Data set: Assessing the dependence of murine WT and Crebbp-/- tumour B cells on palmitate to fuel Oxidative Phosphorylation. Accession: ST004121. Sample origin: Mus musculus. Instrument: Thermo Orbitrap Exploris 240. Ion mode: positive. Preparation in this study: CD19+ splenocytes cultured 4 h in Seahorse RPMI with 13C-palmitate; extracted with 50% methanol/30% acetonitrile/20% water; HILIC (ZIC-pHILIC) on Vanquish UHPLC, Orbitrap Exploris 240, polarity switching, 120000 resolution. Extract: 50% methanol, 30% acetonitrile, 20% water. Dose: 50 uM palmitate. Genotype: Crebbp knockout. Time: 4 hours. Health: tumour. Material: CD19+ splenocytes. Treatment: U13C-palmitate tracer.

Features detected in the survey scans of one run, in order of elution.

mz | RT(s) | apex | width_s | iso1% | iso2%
103.087 | 349 | 1.5e5 | 4 | - | -
365.252 | 349 | 1.2e5 | 14 | - | -
126.141 | 349 | 1.0e5 | 8 | - | -
164.074 | 349 | 9.6e4 | 8 | - | -
385.197 | 349 | 8.8e4 | 73 | - | -
212.054 | 349 | 8.7e4 | 14 | - | -
212.112 | 349 | 7.6e4 | 25 | - | -
396.169 | 349 | 7.2e4 | 14 | - | -
97.991 | 349 | 6.3e4 | 38 | - | -
551.211 | 349 | 6.1e4 | 27 | - | -
191.111 | 349 | 5.6e4 | 74 | - | -
117.074 | 350 | 6.1e5 | 5 | - | -
176.128 | 350 | 3.1e5 | 12 | - | -
236.073 | 350 | 1.6e5 | 96 | - | -
173.117 | 350 | 5.8e4 | 16 | - | -
239.201 | 350 | 5.2e4 | 44 | - | -
170.129 | 350 | 5.2e4 | 11 | - | -
175.123 | 351 | 9.0e5 | 9 | - | -
126.138 | 351 | 5.4e5 | 4 | - | -
126.140 | 351 | 2.6e5 | 12 | - | -
126.143 | 351 | 9.1e4 | 9 | - | -
225.124 | 351 | 5.4e4 | 93 | - | -
212.082 | 352 | 1.3e5 | 14 | - | -
353.207 | 352 | 1.2e5 | 252 | - | -
147.076 | 352 | 9.8e4 | 12 | - | -
240.109 | 352 | 9.2e4 | 12 | - | -
212.109 | 352 | 7.5e4 | 7 | - | -
181.134 | 352 | 5.3e4 | 24 | - | -
196.080 | 354 | 1.1e5 | 21 | - | -
234.073 | 354 | 5.9e4 | 21 | - | -
172.097 | 354 | 5.4e4 | 36 | - | -
421.234 | 354 | 5.3e4 | 16 | - | -
267.195 | 354 | 5.2e4 | 13 | - | -
194.102 | 355 | 1.7e5 | 16 | - | -
119.081 | 356 | 1.1e6 | 5 | - | -
175.123 | 360 | 8.9e5 | 16 | - | -
434.039 | 360 | 1.3e5 | 27 | - | -
332.175 | 360 | 8.7e4 | 16 | - | -
550.709 | 360 | 8.5e4 | 15 | - | -
164.143 | 361 | 5.3e5 | 12 | - | -
116.087 | 361 | 1.9e5 | 7 | - | -
627.116 | 361 | 1.5e5 | 71 | - | -
536.141 | 361 | 9.2e4 | 20 | - | -
415.032 | 361 | 6.2e4 | 12 | - | -
498.281 | 362 | 4.5e5 | 15 | 34 | 15
371.123 | 362 | 1.5e5 | 11 | - | -
405.136 | 362 | 7.5e4 | 15 | - | -
506.348 | 362 | 7.0e4 | 12 | - | -
169.097 | 362 | 5.1e4 | 8 | - | -
186.124 | 362 | 6.4e5 | 17 | - | -
147.092 | 362 | 6.1e5 | 38 | - | -
329.154 | 362 | 3.3e5 | 17 | 25 | -
656.253 | 362 | 2.1e5 | 29 | - | -
288.600 | 362 | 8.5e4 | 12 | - | -
336.613 | 362 | 7.0e4 | 30 | - | -
634.271 | 362 | 6.9e4 | 16 | - | -
445.165 | 363 | 1.1e6 | 93 | - | -
339.621 | 363 | 3.3e5 | 26 | 26 | -
160.097 | 363 | 2.6e5 | 24 | - | -
331.172 | 363 | 2.0e5 | 18 | - | -
138.053 | 363 | 8.7e4 | 7 | - | -
74.079 | 363 | 8.2e4 | 10 | - | -
277.199 | 363 | 7.7e4 | 22 | - | -
408.144 | 363 | 5.9e4 | 7 | - | -
239.149 | 363 | 5.8e4 | 31 | - | -
231.134 | 364 | 4.4e5 | 11 | 15 | 10
150.128 | 364 | 4.0e5 | 31 | - | -
309.148 | 364 | 2.0e5 | 17 | 22 | -
157.097 | 364 | 1.3e5 | 12 | - | -
279.159 | 364 | 7.6e4 | 15 | - | -
340.619 | 364 | 5.3e4 | 11 | - | -
101.071 | 365 | 2.4e5 | 4 | - | -
116.054 | 365 | 2.4e5 | 8 | - | -
116.089 | 365 | 1.9e5 | 6 | - | -
128.082 | 365 | 1.8e5 | 7 | - | -
73.075 | 365 | 1.6e5 | 11 | - | -
213.101 | 365 | 1.4e5 | 15 | - | -
355.186 | 365 | 8.7e4 | 15 | - | -
87.055 | 365 | 8.6e4 | 12 | - | -
198.128 | 365 | 6.1e4 | 19 | - | -
203.085 | 365 | 5.7e4 | 56 | - | -
242.158 | 365 | 5.4e4 | 60 | - | -
79.029 | 365 | 5.4e4 | 12 | - | -
330.169 | 366 | 2.4e5 | 17 | - | -
116.076 | 366 | 2.1e5 | 9 | - | -
416.028 | 366 | 2.1e5 | 15 | - | -
430.597 | 366 | 9.7e4 | 18 | - | -
160.035 | 366 | 9.5e4 | 10 | - | -
226.993 | 366 | 8.4e4 | 13 | - | -
326.160 | 366 | 5.8e4 | 90 | - | -
188.092 | 366 | 5.7e4 | 52 | - | -
116.068 | 367 | 8.4e5 | 11 | - | -
116.054 | 367 | 1.6e5 | 5 | - | -
130.159 | 367 | 1.0e5 | 20 | - | -
428.239 | 367 | 8.0e4 | 15 | - | -
328.156 | 367 | 7.0e4 | 21 | - | -
149.060 | 367 | 7.0e4 | 10 | - | -
286.176 | 367 | 6.8e4 | 15 | - | -
509.110 | 367 | 6.5e4 | 9 | - | -
216.066 | 367 | 6.1e4 | 13 | - | -
